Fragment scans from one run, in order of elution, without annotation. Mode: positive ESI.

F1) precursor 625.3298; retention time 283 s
strong (>30%): 622.0281 623.0330
medium (5-30%): 393.9708 477.9883 540.0077 541.0057
weak (<5%): 129.1010 229.1531 413.9801 475.9943

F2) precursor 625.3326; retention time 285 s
strong (>30%): 622.0276 623.0311
medium (5-30%): 129.1017 229.1577 393.9708 477.9901 540.0040 541.0096 558.0208
weak (<5%): 197.1274

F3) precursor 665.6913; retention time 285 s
strong (>30%): 129.1028 159.0901 166.0598 185.1619 220.1068 237.1326 622.0250
medium (5-30%): 203.1020 213.1609 417.2500

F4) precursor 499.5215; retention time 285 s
strong (>30%): 129.1011 159.0904 166.0599 186.1223 237.1339
medium (5-30%): 110.0695 132.0819 133.0583 183.1482 350.2137

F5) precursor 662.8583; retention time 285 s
strong (>30%): 129.1025 136.0750 159.0900 166.0639 213.1592 237.1337 256.1389 312.2271 425.7116 622.0273

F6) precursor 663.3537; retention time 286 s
strong (>30%): 129.1028 185.1639 186.1680 213.1565 237.1337 622.0231
medium (5-30%): 201.1232 214.1583 312.2242 425.7189

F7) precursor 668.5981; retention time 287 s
strong (>30%): 110.0706 129.1009 136.0758 157.1330 159.0930 200.1373 201.1185 237.1355 298.2066 622.0232

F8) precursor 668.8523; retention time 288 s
strong (>30%): 129.1015 136.0749 166.0607 185.1267 298.2152 302.1474 493.7117 540.0117 567.2569 622.0315

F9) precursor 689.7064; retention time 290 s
strong (>30%): 110.0711 115.0873 120.0800 129.1014 209.1323 220.1056 237.1322 350.2155
medium (5-30%): 159.0912 424.7234

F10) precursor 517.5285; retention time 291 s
strong (>30%): 129.1015 159.0898 170.0610 186.1238 209.1322 223.1548 237.1344 337.2512 350.2191 462.2673

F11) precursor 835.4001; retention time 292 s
strong (>30%): 120.0822 130.0648 159.0909 160.0944 256.1454 284.1361 316.1245 333.1518 430.2067 431.2125

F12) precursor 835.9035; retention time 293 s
strong (>30%): 256.1436 284.1372 430.2086 742.3719
medium (5-30%): 129.1021 147.0714 159.0915 316.1312 431.2165 724.3624

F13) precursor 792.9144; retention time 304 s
strong (>30%): 126.0220 337.2523 355.2607 462.2647 480.2754 500.2134 501.2130 518.2238 536.2346 538.2759

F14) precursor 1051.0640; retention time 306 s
strong (>30%): 480.2752 538.2792
medium (5-30%): 126.0214 462.2645 481.2789 482.2754 498.2881 502.2565 520.2685 539.2811

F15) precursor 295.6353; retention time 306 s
strong (>30%): 163.9676 181.9773 199.9898
medium (5-30%): 109.0638 133.1002 159.1147 211.1455 222.9839 237.1664 282.0398

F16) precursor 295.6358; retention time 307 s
strong (>30%): 163.9670 181.9789
medium (5-30%): 105.0708 120.0800 145.0986 171.1149 173.1279 199.9896 209.1348 266.0253

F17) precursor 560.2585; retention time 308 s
strong (>30%): 560.2614
medium (5-30%): 197.1272 463.2708 506.2247 524.2415 534.1931 536.2339 555.2420 557.2447 558.2388

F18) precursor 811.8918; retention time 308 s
strong (>30%): 462.2661 480.2758 500.2131 518.2266 519.2248 527.2319 536.2326 554.2454 748.8545 749.3534

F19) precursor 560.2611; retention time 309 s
strong (>30%): 560.2611
medium (5-30%): 512.2423 516.1808 522.2266 524.2405 526.2281 536.2315 554.2243 557.2515 558.2437

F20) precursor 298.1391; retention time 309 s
strong (>30%): 163.9678 181.9777
medium (5-30%): 109.0979 159.1152 161.1290 197.1378 199.9893 201.9865 211.1474 215.1135

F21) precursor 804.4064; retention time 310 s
strong (>30%): 126.0220 337.2489 462.2651 478.2650 480.2779 481.2813 534.1923 536.2651 538.2814 558.2391

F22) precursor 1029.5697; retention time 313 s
strong (>30%): 478.2614 480.2750 496.2712 514.2822
medium (5-30%): 335.2340 460.2521 462.2655 481.2787 497.2747 515.2852

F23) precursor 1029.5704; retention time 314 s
strong (>30%): 478.2604 480.2761 496.2701 514.2805
medium (5-30%): 460.2513 462.2669 479.2658 481.2776 497.2736 498.2790

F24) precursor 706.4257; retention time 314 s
strong (>30%): 129.1007 173.1280 183.1130 183.1488 201.1214 243.1059 260.1948 339.2389 470.3329 557.3644

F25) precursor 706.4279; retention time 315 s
strong (>30%): 129.1019 173.1277 183.1132 201.1229 243.1111 260.1970 282.1794 298.1749 470.3336 557.3613

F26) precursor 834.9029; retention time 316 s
strong (>30%): 159.0888 256.1432 284.1378 333.1534 428.1859 430.2078 431.2105 554.2371 812.4015
medium (5-30%): 416.1364

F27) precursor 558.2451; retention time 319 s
strong (>30%): 558.2455
medium (5-30%): 126.0204 520.2262 522.2326 524.2385 525.2526 538.2315 540.2308 555.2465 556.2384

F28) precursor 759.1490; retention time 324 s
strong (>30%): 110.0695 120.0793 185.1278 185.1646 186.1689 187.1457 201.1236 207.0964 213.1605 314.2044

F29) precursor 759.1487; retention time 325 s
strong (>30%): 110.0698 185.1646 187.1421 207.0999 213.1602
medium (5-30%): 120.0810 187.1066 275.1293 296.1908 619.3354

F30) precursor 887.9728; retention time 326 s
strong (>30%): 185.1644 207.0977 213.1602 759.3975
medium (5-30%): 159.0922 683.3560 743.8972 758.8975 759.1543 760.1709

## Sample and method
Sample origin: Mus musculus
Instrument: maXis
Study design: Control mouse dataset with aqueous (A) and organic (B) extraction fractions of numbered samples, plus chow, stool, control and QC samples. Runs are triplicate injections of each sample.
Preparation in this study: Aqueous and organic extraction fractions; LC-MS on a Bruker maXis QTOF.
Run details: extract: aqueous
Dataset: Mouse dataset
Accession: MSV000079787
